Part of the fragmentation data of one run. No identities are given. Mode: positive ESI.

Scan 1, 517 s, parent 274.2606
88.046 <13>; 102.062 <4>; 102.986 <3>; 105.044 <4>;
106.056 <5>; 158.072 <3>; 179.069 <3>; 191.070 <3>;
212.214 <4>; 230.124 <9>; 230.230 <3>; 231.122 <3>;
254.234 <7>; 255.238 <3>; 256.250 <15>; 257.253 <4>;
261.165 <3>; 274.260 <100>

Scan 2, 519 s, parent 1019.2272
685.234 <6>; 737.525 <3>; 1019.228 <100>

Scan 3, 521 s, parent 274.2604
70.031 <3>; 88.046 <19>; 105.042 <5>; 106.058 <6>;
148.064 <5>; 179.063 <5>; 191.063 <4>; 230.122 <8>;
256.247 <21>; 257.250 <6>; 274.261 <100>

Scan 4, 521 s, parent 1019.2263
1018.717 <7>; 1019.223 <100>

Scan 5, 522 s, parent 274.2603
88.047 <6>; 91.024 <3>; 105.042 <3>; 106.058 <8>;
129.042 <2>; 146.048 <3>; 148.061 <3>; 155.063 <3>;
179.062 <3>; 184.963 <5>; 187.203 <4>; 191.066 <9>;
212.224 <3>; 254.233 <3>; 255.235 <2>; 256.248 <15>;
272.240 <2>; 274.259 <100>

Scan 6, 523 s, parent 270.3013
83.053 <3>; 85.036 <3>; 100.086 <3>; 133.995 <4>;
183.096 <3>; 184.184 <7>; 186.200 <33>; 225.144 <3>;
226.233 <7>; 227.240 <7>; 230.123 <5>; 251.201 <4>;
254.231 <5>; 255.230 <3>; 268.244 <6>; 270.301 <100>

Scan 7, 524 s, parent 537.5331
281.282 <16>; 282.266 <100>; 283.270 <16>; 299.293 <21>;
300.297 <4>; 537.533 <5>

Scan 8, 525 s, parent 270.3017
102.099 <7>; 105.043 <3>; 106.062 <3>; 158.167 <4>;
184.190 <4>; 184.958 <4>; 186.202 <20>; 195.090 <3>;
226.238 <20>; 228.218 <3>; 251.195 <2>; 254.232 <5>;
256.250 <3>; 268.249 <3>; 270.301 <100>

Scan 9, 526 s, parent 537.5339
281.283 <15>; 282.266 <100>; 283.269 <17>; 284.273 <3>;
299.292 <23>; 300.297 <2>; 537.532 <5>

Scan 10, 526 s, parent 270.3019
70.032 <4>; 102.104 <4>; 106.056 <3>; 133.995 <5>;
134.977 <3>; 136.039 <3>; 149.048 <3>; 170.168 <5>;
184.188 <3>; 186.203 <36>; 187.204 <5>; 226.236 <16>;
227.107 <4>; 237.133 <3>; 254.232 <6>; 256.250 <3>;
270.302 <100>

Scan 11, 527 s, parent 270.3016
91.024 <3>; 102.102 <4>; 105.041 <5>; 136.037 <3>;
149.071 <3>; 184.187 <5>; 186.202 <29>; 187.206 <3>;
188.205 <2>; 226.237 <10>; 227.236 <2>; 230.122 <5>;
254.238 <4>; 270.301 <100>

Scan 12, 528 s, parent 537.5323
88.080 <3>; 177.068 <4>; 251.111 <3>; 254.233 <4>;
256.248 <9>; 262.238 <5>; 281.283 <14>; 282.266 <100>;
283.267 <30>; 284.283 <5>; 299.292 <20>; 300.297 <4>;
311.279 <4>; 335.171 <5>; 535.282 <6>; 535.318 <4>;
535.369 <3>; 537.531 <6>

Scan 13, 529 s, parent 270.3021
70.033 <2>; 83.054 <5>; 100.050 <2>; 102.095 <3>;
111.090 <2>; 128.119 <2>; 148.065 <3>; 184.184 <3>;
184.960 <2>; 186.201 <31>; 187.080 <3>; 195.133 <4>;
199.132 <2>; 226.237 <15>; 230.125 <7>; 254.235 <5>;
256.247 <3>; 270.302 <100>

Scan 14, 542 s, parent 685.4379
176.045 <3>; 252.256 <3>; 264.259 <3>; 281.126 <2>;
282.266 <8>; 283.269 <3>; 300.273 <5>; 353.397 <2>;
648.637 <3>; 666.642 <6>; 667.647 <3>; 668.642 <2>;
682.551 <2>; 683.284 <2>; 683.351 <2>; 683.434 <2>;
683.631 <3>; 685.438 <100>

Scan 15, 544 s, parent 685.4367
176.046 <6>; 264.257 <7>; 265.241 <3>; 282.267 <14>;
283.269 <3>; 300.280 <7>; 365.096 <2>; 384.374 <3>;
547.464 <4>; 548.477 <3>; 611.316 <2>; 619.213 <2>;
666.644 <11>; 667.639 <5>; 683.366 <4>; 683.445 <4>;
683.561 <4>; 685.438 <100>

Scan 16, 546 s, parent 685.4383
123.016 <6>; 176.044 <6>; 193.066 <3>; 265.237 <3>;
282.266 <9>; 295.996 <3>; 300.278 <4>; 384.376 <3>;
547.472 <15>; 648.628 <3>; 666.638 <15>; 667.653 <5>;
683.368 <4>; 683.409 <4>; 683.474 <3>; 683.573 <5>;
683.631 <6>; 685.437 <100>

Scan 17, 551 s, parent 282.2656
69.035 <6>; 81.039 <10>; 83.057 <14>; 95.060 <9>;
97.070 <9>; 105.041 <5>; 109.080 <8>; 111.089 <9>;
128.122 <6>; 170.173 <10>; 194.084 <7>; 213.987 <6>;
240.252 <100>; 241.255 <19>; 280.245 <7>; 282.265 <23>

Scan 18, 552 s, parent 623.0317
269.924 <4>; 291.925 <4>; 331.943 <6>; 351.954 <5>;
353.949 <5>; 393.964 <15>; 413.969 <9>; 415.964 <8>;
455.982 <13>; 457.977 <4>; 475.988 <13>; 477.985 <26>;
540.003 <70>; 541.008 <8>; 558.014 <22>; 623.032 <100>

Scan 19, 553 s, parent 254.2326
81.039 <7>; 83.055 <5>; 95.057 <9>; 97.075 <4>;
100.082 <5>; 109.073 <8>; 123.092 <9>; 124.015 <8>;
128.120 <6>; 140.120 <5>; 159.074 <5>; 184.959 <6>;
193.177 <5>; 195.156 <5>; 210.203 <10>; 212.220 <100>;
213.223 <13>; 254.231 <17>

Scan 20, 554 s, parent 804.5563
86.067 <17>; 146.958 <81>; 184.052 <10>; 207.981 <18>;
226.937 <12>; 461.204 <12>; 599.503 <31>; 600.506 <11>;
621.487 <100>; 622.488 <49>; 623.490 <10>; 717.446 <89>;
718.451 <42>; 719.460 <12>; 745.481 <62>; 746.484 <42>;
747.486 <10>; 804.557 <100>

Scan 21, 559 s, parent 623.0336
289.932 <5>; 331.944 <9>; 333.940 <4>; 351.953 <6>;
393.963 <13>; 413.972 <7>; 415.967 <11>; 455.982 <14>;
457.979 <4>; 475.988 <13>; 477.986 <26>; 478.985 <4>;
540.003 <71>; 541.006 <7>; 558.015 <20>; 623.032 <100>

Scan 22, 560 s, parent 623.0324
331.943 <9>; 351.952 <5>; 393.965 <12>; 413.969 <8>;
415.967 <8>; 455.985 <14>; 457.977 <4>; 475.989 <14>;
477.984 <28>; 540.004 <71>; 541.006 <8>; 558.016 <23>;
623.031 <100>

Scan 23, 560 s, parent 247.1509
70.033 <3>; 107.033 <11>; 114.951 <3>; 117.936 <4>;
118.946 <7>; 124.061 <100>; 125.063 <6>; 128.935 <4>;
135.945 <9>; 136.962 <10>; 138.957 <6>; 145.941 <4>;
148.062 <22>; 153.959 <4>; 165.091 <9>; 189.095 <4>;
230.877 <4>; 245.117 <3>

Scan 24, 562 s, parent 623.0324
289.931 <4>; 331.943 <7>; 351.949 <5>; 393.964 <14>;
413.969 <9>; 415.966 <9>; 455.982 <13>; 457.977 <5>;
475.991 <14>; 477.985 <25>; 540.005 <76>; 541.006 <9>;
558.015 <23>; 623.032 <100>

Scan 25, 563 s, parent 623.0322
269.924 <4>; 287.936 <4>; 289.932 <4>; 290.915 <4>;
331.943 <9>; 351.953 <7>; 373.958 <4>; 393.962 <17>;
413.970 <13>; 415.965 <9>; 455.983 <18>; 457.978 <5>;
475.990 <18>; 477.985 <31>; 540.003 <81>; 541.008 <10>;
558.016 <28>; 623.032 <100>

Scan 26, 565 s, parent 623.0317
289.932 <4>; 331.943 <9>; 351.950 <8>; 353.947 <5>;
373.957 <4>; 393.963 <15>; 413.972 <11>; 415.966 <11>;
455.983 <16>; 457.978 <5>; 475.990 <18>; 477.985 <29>;
478.982 <4>; 540.004 <77>; 541.009 <9>; 558.015 <27>;
559.019 <4>; 623.032 <100>

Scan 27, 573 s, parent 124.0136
72.905 <58>; 77.008 <17>; 78.003 <64>; 79.024 <21>;
80.018 <90>; 81.907 <22>; 84.929 <17>; 90.919 <27>;
95.021 <13>; 96.015 <32>; 99.919 <62>; 100.918 <10>;
103.025 <31>; 105.015 <10>; 105.042 <33>; 106.003 <12>;
106.044 <11>; 124.014 <100>

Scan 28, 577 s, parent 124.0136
72.905 <59>; 78.002 <42>; 79.007 <11>; 79.022 <14>;
80.019 <77>; 81.908 <22>; 84.930 <12>; 90.918 <21>;
95.020 <12>; 96.016 <42>; 99.920 <38>; 100.918 <10>;
103.026 <21>; 105.017 <8>; 105.044 <24>; 109.917 <24>;
117.932 <15>; 124.013 <100>

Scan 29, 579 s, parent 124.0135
72.905 <71>; 77.006 <6>; 78.002 <35>; 79.010 <11>;
80.019 <72>; 81.908 <24>; 90.918 <35>; 95.020 <12>;
96.015 <37>; 99.920 <68>; 100.913 <8>; 103.026 <22>;
105.043 <41>; 106.003 <6>; 106.044 <7>; 109.916 <13>;
117.932 <12>; 124.013 <100>

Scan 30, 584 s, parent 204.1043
84.929 <14>; 86.065 <6>; 90.918 <6>; 98.067 <21>;
98.958 <6>; 102.028 <10>; 114.932 <13>; 115.915 <8>;
116.948 <55>; 116.970 <5>; 132.944 <100>; 133.952 <12>;
134.958 <7>; 142.940 <8>; 150.958 <31>; 156.152 <14>;
158.095 <36>; 160.054 <7>

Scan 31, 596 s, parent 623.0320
287.934 <4>; 289.930 <5>; 291.925 <4>; 331.942 <9>;
351.949 <7>; 353.947 <5>; 373.956 <4>; 393.963 <20>;
413.970 <12>; 415.967 <10>; 455.983 <16>; 457.979 <5>;
475.990 <20>; 477.985 <34>; 540.004 <81>; 541.007 <11>;
558.015 <27>; 623.031 <100>

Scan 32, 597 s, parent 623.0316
269.924 <4>; 289.931 <7>; 331.943 <8>; 351.951 <7>;
373.956 <4>; 393.963 <18>; 413.970 <12>; 415.967 <12>;
455.982 <15>; 457.977 <6>; 475.989 <19>; 477.985 <32>;
540.004 <87>; 541.006 <10>; 558.016 <26>; 559.017 <4>;
623.031 <100>

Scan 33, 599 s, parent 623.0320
289.931 <5>; 331.943 <8>; 351.952 <6>; 393.962 <17>;
413.969 <11>; 415.965 <12>; 455.983 <15>; 457.982 <5>;
475.989 <14>; 477.985 <29>; 540.003 <75>; 541.006 <9>;
558.016 <24>; 623.032 <100>

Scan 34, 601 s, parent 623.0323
289.931 <6>; 331.945 <8>; 351.951 <7>; 353.945 <4>;
393.963 <18>; 413.971 <10>; 415.965 <11>; 455.982 <14>;
457.977 <4>; 475.987 <17>; 477.986 <31>; 478.985 <4>;
540.004 <83>; 541.007 <9>; 558.015 <25>; 623.032 <100>

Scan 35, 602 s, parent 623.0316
287.935 <4>; 289.931 <4>; 331.944 <9>; 351.950 <6>;
353.946 <4>; 393.964 <15>; 413.970 <10>; 415.966 <11>;
455.983 <13>; 457.978 <4>; 475.989 <17>; 477.985 <29>;
540.004 <82>; 541.006 <9>; 558.015 <26>; 623.032 <100>

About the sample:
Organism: Clitocybe fragrans
Instrument: impact HD
Run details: material: mushroom fruiting body tissue; extract: methanol; setting: wild collected, mushroom festival, rural
Data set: Mount Pisgah Mushrooms 2019 Samples
Accession: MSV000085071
